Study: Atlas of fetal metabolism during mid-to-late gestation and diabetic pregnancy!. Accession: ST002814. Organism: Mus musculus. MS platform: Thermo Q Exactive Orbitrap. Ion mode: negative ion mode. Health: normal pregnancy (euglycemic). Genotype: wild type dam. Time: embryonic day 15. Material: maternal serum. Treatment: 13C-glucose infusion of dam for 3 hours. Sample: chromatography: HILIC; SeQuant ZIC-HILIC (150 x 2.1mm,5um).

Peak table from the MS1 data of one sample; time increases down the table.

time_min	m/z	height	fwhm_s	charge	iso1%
6.64	167.0430	1.7e5	16	-	-
6.64	182.8235	1.5e5	16	-	-
6.64	292.0034	1.5e5	25	-	-
6.64	267.0169	1.5e5	19	-	-
6.64	290.0055	1.5e5	25	-	-
6.64	196.0729	1.2e5	19	-	-
6.64	167.0136	1.1e5	13	-	-
6.64	180.8255	9.1e4	16	-	-
6.64	253.0182	7.9e4	16	-	-
6.64	374.8667	7.6e4	10	-	-
6.64	184.8215	7.0e4	16	-	-
6.64	267.9911	6.4e4	13	-	-
6.64	146.0805	6.2e4	19	-	-
6.64	204.0286	5.9e4	16	-	-
6.69	239.1136	3.8e5	19	-	-
6.69	312.9069	3.2e5	12	-	-
6.69	138.8737	3.1e5	25	-	-
6.69	136.8758	3.0e5	25	-	-
6.69	202.9961	2.7e5	19	-	-
6.69	168.0168	2.4e5	22	-	-
6.69	272.0532	1.8e5	22	-	-
6.69	269.0140	1.6e5	19	-	-
6.69	239.0022	1.4e5	12	-	-
6.69	314.9039	1.4e5	12	-	-
6.69	288.9079	1.4e5	12	-	-
6.69	130.9556	1.1e5	21	-	-
6.69	140.8708	1.1e5	21	-	-
6.69	329.9210	1.1e5	12	-	-
6.69	448.1299	9.8e4	18	-	-
6.69	185.0205	9.4e4	16	-	-
6.69	226.9948	9.3e4	28	-	-
6.69	204.9935	9.0e4	16	-	-
6.69	187.0903	8.6e4	22	-	-
6.69	282.1180	8.3e4	21	-	-
6.69	293.0533	7.1e4	21	-	-
6.69	359.1555	6.9e4	16	-	-
6.69	650.1355	6.7e4	15	-	-
6.69	256.0581	6.7e4	22	-	-
6.69	196.8322	6.3e4	21	-	-
6.69	207.0497	5.1e4	32	-	-
6.69	124.0134	4.8e4	22	-	-
6.69	160.0234	4.3e4	16	-	-
6.69	187.0364	4.0e4	16	-	-
6.74	253.1021	4.0e5	15	-	-
6.74	256.1122	3.8e5	15	-	-
6.74	286.9107	3.6e5	15	-	-
6.74	225.0640	3.3e5	18	-	-
6.74	209.9326	2.8e5	15	-	-
6.74	96.9570	2.8e5	12	-	-
6.74	252.0986	2.6e5	15	-	-
6.74	170.8317	2.6e5	21	-	-
6.74	96.9779	2.5e5	19	-	-
6.74	220.0565	2.5e5	15	-	-
6.74	368.0460	2.2e5	18	-	-
6.74	247.0923	2.0e5	18	-	-
6.74	366.0480	2.0e5	18	-	-
6.74	96.9424	1.9e5	18	-	-
6.74	330.0178	1.9e5	18	-	-
6.74	96.9928	1.9e5	15	-	-
6.74	189.0866	1.8e5	40	-	-
6.74	162.0665	1.8e5	15	-	-
6.74	156.9827	1.8e5	24	-	-
6.74	332.0156	1.6e5	21	-	-
6.74	157.0857	1.6e5	25	-	-
6.74	252.9401	1.6e5	12	-	-
6.74	110.9741	1.6e5	27	-	-
6.74	168.8346	1.5e5	21	-	-
6.74	322.0992	1.5e5	12	-	-
6.74	304.0150	1.5e5	30	-	-
6.74	273.0999	1.4e5	15	-	-
6.74	96.9649	1.4e5	24	-	-
6.74	172.8283	1.3e5	18	-	-
6.74	166.9963	1.3e5	28	-	-
6.74	214.0474	1.3e5	12	-	-
6.74	306.0114	1.2e5	30	-	-
6.74	282.0322	1.2e5	15	-	-
6.74	222.0639	1.1e5	18	-	-
6.74	284.0477	1.1e5	12	-	-
6.74	98.9534	1.0e5	15	-	-
6.74	288.0749	9.4e4	15	-	-
6.74	211.9299	9.1e4	12	-	-
6.74	313.0552	8.9e4	12	-	-
6.74	178.0705	8.8e4	25	-	-
6.74	96.9812	8.8e4	15	-	-
6.74	120.0108	8.6e4	30	-	-
6.74	232.9231	8.6e4	12	-	-
6.74	364.0326	8.1e4	12	-	-
6.74	132.8662	8.0e4	37	-	-
6.74	188.0915	8.0e4	12	-	-
6.74	297.0721	8.0e4	12	-	-
6.74	259.1223	7.6e4	12	-	-
6.74	157.0599	7.3e4	21	-	-
6.74	80.9636	7.2e4	71	-	-
6.74	274.0501	7.1e4	16	-	-
6.74	194.0088	6.9e4	12	-	-
6.74	191.0548	6.8e4	35	-	-
6.74	98.9388	6.7e4	18	-	-
6.74	291.0644	6.7e4	12	-	-
6.74	288.9915	6.4e4	15	-	-
6.74	289.0690	6.3e4	15	-	-
6.74	338.0355	6.2e4	12	-	-
6.74	157.0267	6.2e4	12	-	-
6.74	138.0180	5.5e4	147	-	-
6.74	229.0469	5.4e4	12	-	-
6.74	201.0752	5.3e4	19	-	-
6.74	363.9701	4.8e4	15	-	-
6.74	417.1772	4.7e4	12	-	-
6.74	349.9613	4.6e4	19	-	-
6.74	365.0357	4.5e4	12	-	-
6.74	134.8633	4.5e4	37	-	-
6.74	190.0495	4.1e4	21	-	-
6.74	320.0913	4.1e4	19	-	-
6.79	251.0952	3.7e5	15	-	-
6.79	158.0320	3.3e5	18	-	-
6.79	257.0533	2.9e5	18	1	22
6.79	285.1192	2.8e5	15	-	-
6.79	351.0557	2.6e5	21	-	-
6.79	344.0731	2.5e5	12	-	-
6.79	218.9394	2.3e5	21	-	-
6.79	209.0286	2.1e5	36	-	-
6.79	289.0785	2.1e5	15	-	-
6.79	287.0721	1.9e5	15	-	-
6.79	176.0079	1.8e5	15	-	-
6.79	288.0656	1.8e5	15	-	-
6.79	154.0259	1.7e5	9	-	-
6.79	292.0891	1.7e5	15	-	-
6.79	150.8849	1.5e5	30	-	-
6.79	140.0084	1.4e5	15	-	-
6.79	348.0855	1.4e5	21	-	-
6.79	152.8819	1.4e5	30	-	-
6.79	236.0762	1.2e5	15	-	-
6.79	220.9362	1.2e5	24	-	-
6.79	72.9415	1.2e5	15	-	-
6.79	318.0087	1.1e5	21	-	-
6.79	353.0527	1.0e5	18	-	-
6.79	98.9914	1.0e5	24	-	-
6.79	98.9549	9.4e4	24	-	-
6.79	361.0053	9.0e4	21	-	-
6.79	335.0261	8.5e4	15	-	-
6.79	236.1128	7.2e4	12	-	-
6.79	169.8324	6.8e4	25	-	-
6.79	174.8275	6.3e4	15	-	-
6.79	272.9529	5.9e4	15	-	-
6.79	290.9895	5.7e4	22	-	-
6.79	323.0775	5.3e4	25	-	-
6.79	100.9694	4.8e4	21	-	-
6.84	96.9789	3.1e5	15	-	-
6.84	96.9938	2.8e5	21	-	-
6.84	96.9433	2.5e5	21	-	-
6.84	275.0528	2.4e5	33	-	-
6.84	133.0505	2.1e5	33	-	-
6.84	157.0146	2.0e5	21	-	-
6.84	338.0608	1.6e5	21	-	-
6.84	325.0251	1.0e5	18	-	-
6.84	72.0075	1.0e5	21	-	-
6.84	98.9395	9.4e4	18	-	-
6.84	185.0107	9.2e4	24	-	-
6.84	277.0496	8.3e4	24	-	-
6.84	102.0180	7.5e4	48	-	-
6.84	181.0272	7.0e4	21	-	-
6.84	308.9292	6.9e4	21	-	-
6.84	154.8792	6.5e4	27	-	-
6.84	340.0577	5.7e4	18	-	-
6.84	167.8351	5.5e4	21	-	-
6.84	232.0812	4.7e4	18	-	-
6.84	303.0007	4.5e4	12	-	-
6.89	298.1129	2.8e5	49	-	-
6.89	299.0231	2.6e5	15	-	-
6.89	306.0986	2.2e5	18	-	-
6.89	263.9977	1.9e5	37	-	-
6.89	274.9759	1.5e5	12	-	-
6.89	261.0269	1.2e5	18	-	-
6.89	161.0075	1.1e5	21	-	-
6.89	369.1196	1.1e5	18	-	-
6.89	304.1328	8.5e4	40	-	-
6.89	260.9344	4.7e4	12	-	-
6.89	74.9603	4.2e4	25	-	-
6.89	227.1022	3.8e4	75	-	-
6.94	195.1224	4.1e5	21	-	-
6.94	391.1076	2.3e5	12	-	-
6.94	265.9960	2.1e5	24	-	-
6.94	195.0369	1.4e5	15	-	-
6.94	392.1111	1.3e5	12	-	-
6.94	363.0776	1.3e5	12	-	-
6.94	196.1263	1.0e5	27	-	-
6.94	197.1304	6.6e4	18	-	-
6.94	134.8929	6.0e4	40	-	-
6.94	198.1343	5.4e4	12	-	-
6.94	258.9364	5.2e4	15	-	-
6.98	387.1108	3.0e5	18	-	-
6.98	212.0191	2.5e5	12	-	-
6.98	96.9580	2.3e5	33	-	-
6.98	400.0961	2.0e5	15	-	-
6.98	196.0629	2.0e5	33	-	-
6.98	402.1027	1.8e5	12	-	-
6.98	378.1226	1.8e5	21	-	-
6.98	381.0704	1.5e5	15	-	-
6.98	401.0991	1.4e5	15	-	-
6.98	196.0229	1.3e5	18	-	-
6.98	108.9003	1.2e5	33	-	-
